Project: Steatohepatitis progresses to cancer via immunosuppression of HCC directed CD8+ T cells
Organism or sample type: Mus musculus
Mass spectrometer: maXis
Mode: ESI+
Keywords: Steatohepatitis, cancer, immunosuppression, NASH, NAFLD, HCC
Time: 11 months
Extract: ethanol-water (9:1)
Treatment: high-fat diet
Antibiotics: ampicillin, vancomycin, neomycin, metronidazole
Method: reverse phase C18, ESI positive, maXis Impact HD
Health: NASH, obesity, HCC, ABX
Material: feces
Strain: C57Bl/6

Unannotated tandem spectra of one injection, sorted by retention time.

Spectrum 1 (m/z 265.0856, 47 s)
86.100 | 15
88.035 | 10
122.070 | 14
132.100 | 35
144.048 | 19
146.028 | 11
150.058 | 11
171.074 | 8
182.117 | 8
183.121 | 7
188.067 | 9
200.129 | 44
201.092 | 8
201.138 | 8
218.137 | 12
219.085 | 23
228.123 | 30
230.058 | 7
246.040 | 19
246.135 | 100
247.134 | 13
265.087 | 61

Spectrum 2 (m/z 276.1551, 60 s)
84.044 | 13
84.081 | 20
86.060 | 11
86.096 | 41
106.050 | 13
113.071 | 25
118.085 | 26
129.101 | 13
131.082 | 47
133.059 | 9
143.118 | 56
157.095 | 13
159.075 | 100
171.113 | 45
172.117 | 14
189.072 | 10
240.053 | 12
257.064 | 11
258.145 | 70
259.105 | 9
259.131 | 10
259.149 | 12

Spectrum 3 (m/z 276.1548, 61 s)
86.060 | 16
86.096 | 30
101.071 | 11
106.050 | 30
110.060 | 10
113.070 | 47
118.088 | 17
129.101 | 31
130.048 | 10
131.081 | 42
133.035 | 10
143.118 | 100
157.095 | 22
159.077 | 62
160.082 | 12
163.073 | 11
171.113 | 57
172.120 | 13
189.066 | 11
212.139 | 11
219.135 | 12
258.147 | 69

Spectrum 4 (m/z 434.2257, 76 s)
137.044 | 54
152.058 | 19
166.089 | 18
171.079 | 17
173.096 | 30
174.069 | 17
199.072 | 25
204.098 | 31
210.131 | 19
214.110 | 34
217.161 | 17
218.158 | 17
232.117 | 28
242.122 | 32
247.128 | 18
256.086 | 25
263.065 | 26
268.131 | 28
328.115 | 19
432.216 | 45
432.247 | 41
434.221 | 100

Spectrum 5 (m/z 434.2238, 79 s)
102.051 | 10
120.067 | 14
120.080 | 16
125.071 | 10
126.056 | 12
152.057 | 18
163.060 | 14
166.085 | 10
201.086 | 17
214.110 | 12
216.099 | 13
217.156 | 32
229.120 | 21
244.090 | 14
272.122 | 13
272.172 | 10
273.108 | 12
353.082 | 16
432.163 | 15
432.211 | 37
432.248 | 45
434.227 | 100

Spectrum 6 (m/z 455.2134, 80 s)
114.055 | 12
120.077 | 31
121.083 | 18
126.056 | 17
130.050 | 15
136.079 | 12
138.053 | 10
144.066 | 21
150.059 | 12
157.097 | 17
166.087 | 89
177.089 | 92
185.086 | 12
185.129 | 12
186.077 | 20
201.085 | 25
204.086 | 39
251.106 | 40
255.031 | 11
272.126 | 54
290.134 | 100
291.138 | 24

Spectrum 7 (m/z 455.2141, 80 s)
87.000 | 12
114.055 | 11
120.079 | 40
126.053 | 25
138.059 | 21
139.053 | 11
150.056 | 18
157.096 | 15
166.088 | 39
177.086 | 100
178.086 | 23
186.077 | 42
201.086 | 25
204.087 | 46
227.066 | 11
229.025 | 13
251.105 | 43
257.102 | 12
272.125 | 26
290.095 | 12
290.135 | 75
452.214 | 12

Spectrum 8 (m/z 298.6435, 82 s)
91.039 | 100
91.056 | 24
107.000 | 32
116.068 | 50
130.086 | 37
136.075 | 27
145.029 | 49
145.051 | 32
151.032 | 27
151.088 | 25
163.058 | 56
165.054 | 32
168.050 | 40
182.029 | 26
182.080 | 31
196.098 | 27
211.105 | 28
214.109 | 54
224.099 | 28
257.163 | 25
272.173 | 37
297.097 | 72

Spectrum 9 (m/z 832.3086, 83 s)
85.027 | 4
120.082 | 32
127.039 | 5
131.047 | 5
138.056 | 7
145.050 | 29
163.060 | 13
166.086 | 100
167.091 | 6
204.087 | 9
274.084 | 4
289.083 | 4
292.103 | 4
325.113 | 56
326.123 | 5
366.141 | 5
487.163 | 18
488.175 | 4
505.180 | 5
596.277 | 5
830.268 | 4
832.314 | 32

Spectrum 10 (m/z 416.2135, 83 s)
84.039 | 6
120.082 | 12
137.046 | 100
138.049 | 10
151.045 | 6
166.087 | 20
175.119 | 8
181.095 | 7
185.090 | 5
187.108 | 33
197.122 | 6
200.108 | 15
203.102 | 37
214.113 | 10
217.117 | 17
217.155 | 7
219.137 | 7
245.117 | 6
293.118 | 5
308.157 | 6
398.201 | 5
399.189 | 9

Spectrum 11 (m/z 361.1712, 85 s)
113.023 | 9
118.087 | 8
123.055 | 13
126.056 | 18
138.057 | 11
144.066 | 21
170.056 | 7
173.091 | 8
181.061 | 8
186.076 | 22
187.105 | 7
188.065 | 23
204.089 | 22
217.083 | 7
227.118 | 18
244.092 | 14
245.078 | 20
262.149 | 14
343.162 | 8
344.143 | 8
359.204 | 100
361.173 | 30

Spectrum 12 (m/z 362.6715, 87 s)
84.044 | 14
118.087 | 13
126.055 | 18
138.056 | 10
144.065 | 16
181.059 | 10
186.076 | 31
187.077 | 7
188.066 | 17
189.122 | 8
204.086 | 29
205.092 | 8
217.084 | 16
226.082 | 8
227.114 | 17
233.114 | 7
244.091 | 17
244.141 | 8
245.080 | 15
262.151 | 15
359.205 | 100
360.207 | 14

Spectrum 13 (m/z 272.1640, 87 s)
98.060 | 13
116.070 | 9
129.101 | 13
130.098 | 8
136.073 | 7
140.076 | 7
145.058 | 6
155.090 | 7
165.101 | 10
173.092 | 52
175.116 | 27
193.097 | 16
196.095 | 10
197.128 | 8
208.118 | 6
253.122 | 6
253.151 | 13
255.136 | 30
258.143 | 8
262.155 | 7
270.147 | 8
272.162 | 100

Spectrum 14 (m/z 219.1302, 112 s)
83.059 | 3
86.096 | 48
87.099 | 4
110.071 | 33
111.075 | 3
120.083 | 8
130.085 | 3
138.066 | 5
153.095 | 3
156.077 | 80
156.110 | 3
157.081 | 6
157.134 | 100
159.091 | 3
166.062 | 8
172.132 | 5
173.092 | 3
175.116 | 4
185.128 | 19
187.109 | 3
207.121 | 4
219.130 | 31

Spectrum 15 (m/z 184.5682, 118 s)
87.026 | 23
91.054 | 7
99.045 | 6
106.065 | 16
114.037 | 19
114.063 | 6
115.022 | 18
118.065 | 8
130.066 | 11
132.081 | 28
136.058 | 16
137.066 | 6
146.061 | 7
147.093 | 11
153.052 | 23
158.060 | 6
159.062 | 15
160.043 | 100
161.046 | 7
164.070 | 10
175.087 | 46
176.055 | 18

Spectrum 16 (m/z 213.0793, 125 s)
84.078 | 8
87.025 | 26
106.065 | 50
114.037 | 22
115.020 | 16
120.081 | 13
129.101 | 7
132.080 | 16
133.032 | 12
147.091 | 7
157.075 | 17
160.043 | 100
163.086 | 90
173.084 | 14
175.087 | 17
187.083 | 10
190.077 | 13
191.082 | 21
192.072 | 8
201.068 | 22
209.093 | 15
213.077 | 10

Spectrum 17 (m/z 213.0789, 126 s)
86.096 | 16
87.026 | 37
106.065 | 78
114.038 | 20
115.022 | 54
120.080 | 17
130.089 | 12
133.033 | 20
136.078 | 13
147.114 | 22
157.076 | 28
160.044 | 100
163.088 | 72
164.092 | 12
165.099 | 12
175.089 | 20
185.117 | 13
191.081 | 13
192.062 | 11
192.112 | 13
201.063 | 19
213.081 | 11

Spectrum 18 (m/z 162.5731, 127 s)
87.026 | 85
91.053 | 19
99.044 | 24
106.065 | 55
114.063 | 76
115.021 | 74
115.070 | 21
116.070 | 31
117.057 | 34
118.065 | 35
121.012 | 47
130.065 | 45
131.057 | 65
132.081 | 100
133.031 | 23
137.066 | 84
146.060 | 26
147.092 | 92
154.060 | 73
157.077 | 22
158.061 | 20
160.044 | 27

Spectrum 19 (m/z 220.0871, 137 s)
86.096 | 12
87.026 | 47
106.065 | 59
114.038 | 9
115.022 | 37
133.031 | 12
147.093 | 9
156.078 | 13
157.078 | 20
157.134 | 10
160.043 | 100
164.072 | 9
175.087 | 18
177.103 | 60
178.106 | 9
180.093 | 11
192.113 | 13
197.084 | 17
203.092 | 13
205.097 | 33
209.092 | 24
220.088 | 13

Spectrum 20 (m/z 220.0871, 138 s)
86.098 | 10
87.027 | 27
106.065 | 45
114.040 | 8
115.021 | 32
132.081 | 14
133.030 | 14
156.077 | 16
157.078 | 17
157.133 | 12
160.043 | 100
174.104 | 8
175.087 | 26
175.118 | 10
177.103 | 56
178.104 | 11
180.090 | 13
197.084 | 14
203.092 | 11
205.096 | 23
209.092 | 23
220.087 | 19

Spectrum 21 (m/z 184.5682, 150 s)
87.026 | 21
91.055 | 5
106.065 | 15
114.038 | 9
114.062 | 6
115.020 | 21
118.063 | 6
121.011 | 6
130.065 | 10
132.082 | 19
133.030 | 7
136.059 | 17
146.061 | 6
147.092 | 9
153.052 | 32
158.061 | 6
159.063 | 20
160.043 | 100
162.040 | 8
164.071 | 18
175.087 | 35
176.055 | 13

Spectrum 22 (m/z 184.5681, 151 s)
75.025 | 5
87.026 | 18
106.065 | 15
114.037 | 24
114.060 | 6
115.020 | 13
115.052 | 5
118.065 | 9
130.065 | 14
132.081 | 26
133.034 | 5
136.058 | 13
146.059 | 5
147.093 | 10
153.052 | 24
158.060 | 5
159.061 | 16
160.043 | 100
164.068 | 9
175.087 | 41
176.056 | 19
176.094 | 5

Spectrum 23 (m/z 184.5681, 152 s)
86.096 | 6
87.026 | 19
91.054 | 7
106.065 | 14
114.038 | 16
114.062 | 6
115.022 | 15
117.057 | 8
130.068 | 8
132.081 | 34
133.032 | 10
136.059 | 10
147.029 | 7
147.092 | 11
153.052 | 30
158.061 | 7
159.061 | 12
160.044 | 100
164.070 | 8
173.073 | 5
175.087 | 39
176.056 | 22

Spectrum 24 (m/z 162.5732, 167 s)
87.029 | 45
105.028 | 16
106.065 | 67
110.059 | 14
114.038 | 36
114.062 | 18
115.019 | 33
115.069 | 17
118.065 | 44
119.050 | 17
121.011 | 31
131.056 | 73
132.079 | 100
135.096 | 14
137.063 | 40
144.038 | 16
147.091 | 79
153.055 | 14
154.063 | 54
158.065 | 26
159.060 | 19
160.041 | 52

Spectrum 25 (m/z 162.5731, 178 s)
75.027 | 15
86.006 | 14
87.026 | 66
99.043 | 20
106.065 | 32
114.061 | 22
115.020 | 28
116.072 | 20
117.055 | 16
118.064 | 58
121.011 | 20
130.066 | 46
131.055 | 51
132.082 | 51
133.033 | 22
137.067 | 100
146.060 | 18
146.098 | 16
147.093 | 82
154.061 | 55
155.057 | 23
160.040 | 27

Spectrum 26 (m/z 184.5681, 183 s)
86.091 | 10
87.027 | 22
106.065 | 26
107.047 | 9
113.061 | 9
114.037 | 12
130.068 | 18
132.086 | 12
133.028 | 9
135.046 | 11
136.058 | 18
138.069 | 9
147.091 | 12
150.055 | 12
153.052 | 11
157.076 | 9
159.064 | 27
159.969 | 12
160.043 | 100
168.082 | 10
175.088 | 26
176.056 | 31

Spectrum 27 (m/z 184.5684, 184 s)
86.096 | 19
87.026 | 23
88.026 | 8
106.065 | 25
114.038 | 25
115.021 | 26
117.058 | 15
118.063 | 11
130.065 | 23
132.082 | 20
136.056 | 28
147.086 | 12
150.057 | 7
151.084 | 7
153.051 | 10
159.063 | 15
160.041 | 100
162.031 | 7
164.066 | 15
173.053 | 8
175.087 | 75
176.055 | 32

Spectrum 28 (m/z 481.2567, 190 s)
86.097 | 24
110.069 | 8
120.083 | 7
126.022 | 7
129.102 | 8
136.076 | 13
147.115 | 7
155.081 | 7
160.076 | 7
187.106 | 8
213.162 | 6
215.139 | 12
229.119 | 7
229.155 | 8
269.177 | 7
303.082 | 9
324.137 | 11
354.228 | 9
356.243 | 21
357.251 | 7
479.247 | 29
481.257 | 100

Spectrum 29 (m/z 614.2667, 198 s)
126.021 | 10
148.003 | 11
209.137 | 10
211.146 | 10
215.140 | 12
227.143 | 12
229.162 | 11
319.243 | 16
337.252 | 17
338.254 | 10
371.183 | 10
462.267 | 100
463.273 | 20
464.276 | 10
480.279 | 42
481.285 | 11
484.253 | 16
498.288 | 43
499.290 | 18
520.270 | 16
536.266 | 9
611.328 | 12

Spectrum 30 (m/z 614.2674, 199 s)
126.022 | 11
148.007 | 9
199.149 | 13
208.065 | 11
209.133 | 12
213.164 | 13
215.142 | 11
227.144 | 10
229.161 | 10
337.252 | 35
338.259 | 12
462.269 | 100
463.275 | 31
480.278 | 11
484.247 | 11
498.290 | 54
499.292 | 19
500.211 | 10
502.264 | 11
520.280 | 16
536.247 | 14
611.371 | 10

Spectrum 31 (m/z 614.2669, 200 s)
148.006 | 14
160.044 | 11
161.132 | 12
208.064 | 13
209.131 | 11
223.108 | 13
337.256 | 37
338.256 | 19
462.266 | 100
463.273 | 28
480.277 | 50
481.269 | 13
484.241 | 17
498.289 | 63
499.292 | 16
500.211 | 13
502.253 | 14
520.267 | 62
536.231 | 26
596.251 | 16
611.277 | 12
611.328 | 25

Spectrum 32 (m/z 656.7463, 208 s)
106.065 | 9
126.022 | 20
174.058 | 9
175.087 | 9
191.082 | 13
208.062 | 12
215.136 | 11
307.112 | 14
319.245 | 15
324.136 | 33
333.092 | 19
334.114 | 12
337.252 | 26
338.253 | 9
462.267 | 100
463.274 | 33
464.272 | 13
480.278 | 51
481.287 | 18
498.290 | 44
499.293 | 14
514.217 | 16

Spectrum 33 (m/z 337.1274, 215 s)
86.097 | 10
87.026 | 6
106.065 | 26
114.038 | 9
115.020 | 8
120.080 | 6
130.068 | 5
146.062 | 6
147.093 | 4
160.043 | 100
161.045 | 7
173.073 | 5
174.058 | 9
175.083 | 4
191.085 | 9
201.065 | 8
254.092 | 5
307.110 | 6
324.137 | 32
325.139 | 6
333.090 | 20
337.129 | 19

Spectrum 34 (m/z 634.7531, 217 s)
106.068 | 14
160.044 | 26
201.123 | 15
213.123 | 21
215.130 | 17
307.124 | 17
314.172 | 38
324.138 | 39
337.248 | 30
462.264 | 90
463.267 | 28
480.278 | 83
481.277 | 25
498.286 | 53
500.208 | 17
514.212 | 18
536.231 | 100
537.237 | 66
554.245 | 34
631.362 | 15
631.806 | 20
632.353 | 18

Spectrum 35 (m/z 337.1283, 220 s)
86.096 | 7
87.026 | 13
106.065 | 38
114.038 | 18
115.022 | 14
128.053 | 9
132.084 | 7
147.091 | 7
158.060 | 7
160.042 | 100
161.047 | 10
174.058 | 22
175.085 | 8
191.084 | 9
201.068 | 10
307.114 | 11
324.140 | 38
325.139 | 7
329.118 | 9
333.091 | 17
334.094 | 6
337.129 | 20

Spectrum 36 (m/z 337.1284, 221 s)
86.096 | 8
87.025 | 14
106.065 | 28
107.068 | 7
114.036 | 20
115.020 | 10
128.053 | 9
160.043 | 100
161.046 | 9
162.039 | 7
173.072 | 9
174.059 | 14
175.086 | 8
191.087 | 9
201.069 | 12
259.070 | 6
307.110 | 11
324.137 | 35
325.139 | 12
329.116 | 11
333.089 | 24
337.127 | 23

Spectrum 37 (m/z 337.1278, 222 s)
87.026 | 11
106.065 | 27
114.038 | 13
115.021 | 10
128.055 | 8
132.081 | 5
145.075 | 6
147.093 | 5
160.043 | 100
161.046 | 7
162.037 | 7
174.059 | 13
175.084 | 5
191.084 | 8
279.116 | 8
307.112 | 7
324.137 | 46
325.137 | 9
329.118 | 12
333.092 | 29
334.096 | 5
337.128 | 28

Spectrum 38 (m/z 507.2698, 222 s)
86.097 | 4
110.070 | 3
120.080 | 8
126.021 | 19
136.075 | 6
137.098 | 3
159.092 | 3
203.143 | 5
209.132 | 6
221.155 | 9
229.155 | 21
230.156 | 5
331.194 | 7
333.225 | 3
346.169 | 3
351.232 | 4
382.256 | 17
383.260 | 5
462.268 | 4
476.245 | 4
505.269 | 7
507.273 | 100

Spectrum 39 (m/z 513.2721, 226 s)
126.022 | 46
145.101 | 5
147.117 | 6
159.117 | 10
161.133 | 5
173.134 | 3
175.148 | 3
199.148 | 3
208.064 | 5
209.133 | 5
213.125 | 5
227.144 | 3
319.243 | 6
337.252 | 20
338.257 | 4
355.262 | 13
462.267 | 34
463.271 | 8
476.246 | 4
480.278 | 100
481.281 | 21
498.287 | 16

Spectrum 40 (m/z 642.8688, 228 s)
86.095 | 12
120.081 | 20
136.075 | 19
159.091 | 10
167.071 | 15
195.076 | 12
211.144 | 14
215.138 | 11
251.115 | 11
278.118 | 10
295.141 | 12
312.198 | 13
337.253 | 19
462.273 | 24
480.275 | 32
481.279 | 17
498.298 | 13
639.819 | 14
640.372 | 14
640.858 | 10
641.317 | 23
642.873 | 100

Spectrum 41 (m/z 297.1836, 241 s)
83.096 | 36
86.098 | 68
93.071 | 29
105.070 | 38
120.081 | 27
125.058 | 35
126.025 | 29
136.071 | 26
145.102 | 32
167.082 | 32
175.148 | 27
181.988 | 31
183.120 | 46
196.116 | 34
209.137 | 32
247.126 | 28
251.184 | 83
253.983 | 35
264.748 | 30
277.220 | 28
279.164 | 32
297.181 | 100

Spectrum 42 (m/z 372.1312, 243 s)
87.026 | 15
107.048 | 11
114.036 | 18
116.072 | 9
118.061 | 13
132.079 | 16
139.113 | 11
160.043 | 100
173.074 | 10
183.151 | 12
189.101 | 18
210.068 | 10
211.131 | 15
217.096 | 26
226.122 | 10
259.072 | 17
324.143 | 13
333.096 | 17
350.134 | 36
364.202 | 12
370.200 | 10
370.272 | 17

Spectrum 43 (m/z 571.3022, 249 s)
86.097 | 50
116.069 | 16
120.080 | 42
129.102 | 16
136.076 | 29
155.081 | 16
174.065 | 27
185.094 | 17
191.105 | 21
203.121 | 21
217.128 | 16
229.157 | 37
231.118 | 27
266.121 | 17
340.195 | 16
357.242 | 18
462.266 | 24
536.284 | 17
569.238 | 23
569.283 | 48
569.368 | 18
571.298 | 100

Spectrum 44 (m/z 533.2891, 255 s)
86.093 | 4
114.037 | 5
120.083 | 5
126.023 | 10
130.066 | 3
145.102 | 3
160.044 | 18
175.085 | 3
191.084 | 4
204.085 | 5
247.167 | 5
257.185 | 3
314.212 | 3
331.192 | 3
332.197 | 3
333.091 | 6
373.178 | 3
408.277 | 12
409.276 | 7
511.682 | 6
531.279 | 7
533.290 | 100

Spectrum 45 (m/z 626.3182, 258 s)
126.022 | 34
136.078 | 34
160.043 | 34
163.113 | 37
183.150 | 35
185.092 | 43
211.140 | 39
223.106 | 31
227.119 | 72
227.179 | 40
229.154 | 47
255.113 | 68
283.111 | 100
286.174 | 31
287.180 | 49
462.271 | 40
463.261 | 34
465.249 | 59
493.243 | 48
624.285 | 32
624.350 | 81
626.318 | 36

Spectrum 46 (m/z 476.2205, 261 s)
116.071 | 17
117.037 | 44
126.022 | 14
133.102 | 11
136.076 | 14
145.102 | 11
186.093 | 14
195.118 | 12
213.123 | 100
214.090 | 68
214.126 | 10
215.094 | 13
251.182 | 15
267.174 | 23
268.176 | 12
297.187 | 10
319.235 | 10
361.158 | 42
458.195 | 13
460.250 | 9
462.268 | 21
476.224 | 25

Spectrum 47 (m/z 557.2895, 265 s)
85.028 | 11
126.023 | 10
131.088 | 7
160.044 | 11
165.018 | 7
227.146 | 9
273.077 | 8
285.074 | 15
337.249 | 12
379.120 | 19
380.122 | 9
432.277 | 26
462.263 | 22
498.293 | 7
500.216 | 19
501.218 | 11
518.221 | 9
536.237 | 19
537.248 | 10
554.245 | 100
555.249 | 27
557.290 | 76

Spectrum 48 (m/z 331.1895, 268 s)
83.088 | 24
84.080 | 22
117.068 | 29
122.030 | 32
125.096 | 21
126.022 | 21
131.079 | 32
147.114 | 23
159.092 | 21
159.115 | 37
161.061 | 21
163.076 | 37
164.035 | 42
179.104 | 23
205.153 | 21
211.116 | 26
254.163 | 20
267.172 | 42
285.182 | 20
313.183 | 20
315.208 | 25
331.186 | 100

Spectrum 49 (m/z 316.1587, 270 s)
86.095 | 29
135.081 | 28
147.119 | 24
149.095 | 46
160.120 | 26
195.125 | 30
199.152 | 29
210.133 | 25
211.118 | 55
223.167 | 27
241.196 | 38
252.140 | 37
256.133 | 28
264.175 | 26
268.179 | 27
269.189 | 32
271.210 | 33
278.134 | 25
287.140 | 34
300.208 | 28
314.235 | 49
316.157 | 100

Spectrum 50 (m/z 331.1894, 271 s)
86.094 | 29
116.072 | 21
131.086 | 21
143.086 | 21
145.100 | 21
147.079 | 31
163.076 | 21
164.041 | 39
177.093 | 20
185.092 | 23
220.127 | 36
225.130 | 20
256.083 | 20
267.175 | 33
269.186 | 20
285.188 | 55
303.120 | 20
313.174 | 31
313.217 | 32
322.379 | 21
329.102 | 22
331.191 | 100

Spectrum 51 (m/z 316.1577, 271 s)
121.103 | 21
123.080 | 29
125.103 | 19
149.099 | 27
175.112 | 21
189.124 | 19
199.128 | 24
209.116 | 20
211.116 | 57
227.147 | 22
252.122 | 30
256.139 | 25
269.183 | 28
270.159 | 21
271.203 | 25
297.143 | 23
297.182 | 32
299.134 | 19
299.213 | 20
306.160 | 40
314.224 | 50
316.157 | 100

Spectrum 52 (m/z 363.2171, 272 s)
84.081 | 17
121.066 | 23
123.080 | 22
129.102 | 20
130.053 | 22
147.080 | 19
159.117 | 18
161.130 | 17
167.074 | 19
169.103 | 17
201.106 | 17
207.111 | 17
227.116 | 17
229.158 | 20
274.178 | 17
328.184 | 17
330.179 | 24
333.135 | 18
345.173 | 17
345.201 | 27
361.202 | 30
363.213 | 100

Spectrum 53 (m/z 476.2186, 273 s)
99.079 | 15
117.037 | 39
120.080 | 38
126.022 | 17
159.094 | 14
161.132 | 14
164.038 | 57
213.123 | 100
214.087 | 20
279.136 | 20
310.209 | 16
317.208 | 16
319.231 | 24
345.228 | 22
361.154 | 24
458.213 | 20
474.162 | 19
474.219 | 24
474.267 | 21
474.323 | 22
474.337 | 24
476.216 | 19

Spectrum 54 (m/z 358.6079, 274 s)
86.096 | 10
105.033 | 9
106.066 | 16
114.038 | 16
115.020 | 6
116.074 | 4
120.082 | 5
129.102 | 4
157.075 | 4
160.043 | 100
161.046 | 5
174.055 | 7
201.069 | 5
209.096 | 6
227.178 | 4
324.139 | 10
333.093 | 10
334.096 | 4
349.091 | 5
351.113 | 6
356.243 | 4
356.327 | 4

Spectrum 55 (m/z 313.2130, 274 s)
83.086 | 44
84.048 | 39
85.027 | 64
119.085 | 61
135.103 | 46
149.096 | 69
154.122 | 50
165.131 | 53
170.156 | 34
196.135 | 100
197.136 | 36
227.106 | 51
228.145 | 33
229.159 | 38
247.826 | 36
252.144 | 48
255.156 | 84
261.146 | 41
293.211 | 80
294.204 | 36
295.236 | 34
298.125 | 35

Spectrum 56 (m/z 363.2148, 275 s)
106.063 | 15
108.052 | 16
117.065 | 16
136.079 | 20
145.102 | 22
147.118 | 19
159.118 | 21
167.065 | 16
199.095 | 17
205.127 | 23
263.188 | 15
269.190 | 15
299.202 | 14
301.175 | 17
317.168 | 18
318.121 | 15
344.149 | 14
344.193 | 20
346.182 | 16
347.258 | 14
361.176 | 16
363.219 | 100

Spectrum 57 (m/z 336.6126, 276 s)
86.097 | 22
105.030 | 20
106.065 | 47
112.108 | 12
114.039 | 44
128.052 | 18
147.090 | 17
160.043 | 100
167.071 | 9
174.058 | 25
189.068 | 17
191.089 | 16
271.186 | 9
289.177 | 13
289.218 | 11
307.116 | 11
317.213 | 17
321.094 | 11
324.137 | 68
325.146 | 19
332.108 | 10
333.090 | 18

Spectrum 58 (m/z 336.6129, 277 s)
86.097 | 13
87.027 | 7
105.039 | 13
106.065 | 12
114.037 | 17
128.054 | 21
139.080 | 6
157.077 | 8
160.044 | 100
161.043 | 8
174.057 | 26
175.084 | 13
191.082 | 10
215.144 | 5
271.210 | 7
279.115 | 6
303.083 | 8
305.208 | 5
307.118 | 6
317.211 | 5
321.093 | 7
324.139 | 27

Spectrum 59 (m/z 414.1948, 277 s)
105.073 | 7
123.117 | 7
130.050 | 13
133.102 | 5
135.043 | 7
135.118 | 5
162.023 | 10
164.041 | 5
177.091 | 80
178.093 | 13
180.032 | 7
195.102 | 100
196.105 | 15
197.135 | 7
218.161 | 10
233.153 | 5
235.163 | 6
251.162 | 10
335.218 | 5
377.231 | 7
412.260 | 6
414.197 | 7

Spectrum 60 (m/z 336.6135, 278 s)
105.033 | 9
106.066 | 21
114.039 | 14
115.026 | 5
128.054 | 10
145.099 | 7
160.043 | 100
161.047 | 11
162.041 | 5
174.059 | 24
175.092 | 7
176.087 | 7
189.065 | 6
191.085 | 9
241.201 | 5
261.110 | 7
273.193 | 5
289.221 | 11
299.235 | 8
307.112 | 8
319.183 | 5
324.138 | 39

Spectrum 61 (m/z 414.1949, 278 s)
86.097 | 5
107.086 | 4
130.052 | 9
137.101 | 3
153.057 | 4
162.022 | 14
164.036 | 3
177.091 | 55
178.095 | 7
180.030 | 6
195.102 | 100
196.104 | 11
233.155 | 6
235.170 | 4
237.184 | 3
251.165 | 5
252.168 | 3
291.149 | 3
358.132 | 6
412.224 | 5
412.263 | 4
412.302 | 3

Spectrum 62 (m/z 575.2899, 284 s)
104.052 | 8
116.068 | 4
120.081 | 15
121.084 | 7
126.055 | 4
136.078 | 6
213.122 | 100
214.132 | 7
245.129 | 4
291.111 | 9
360.194 | 26
361.202 | 5
362.194 | 5
363.179 | 4
429.922 | 6
469.261 | 5
521.316 | 5
537.299 | 4
572.313 | 5
573.266 | 14
573.326 | 12
575.292 | 12

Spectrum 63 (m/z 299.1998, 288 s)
129.072 | 8
131.087 | 10
143.084 | 13
145.100 | 62
167.085 | 11
169.101 | 10
171.115 | 20
181.101 | 13
183.117 | 11
188.152 | 9
196.120 | 9
197.132 | 12
211.143 | 8
223.151 | 8
236.159 | 9
253.155 | 9
253.203 | 11
255.177 | 8
283.163 | 13
283.198 | 9
297.185 | 31
299.201 | 100
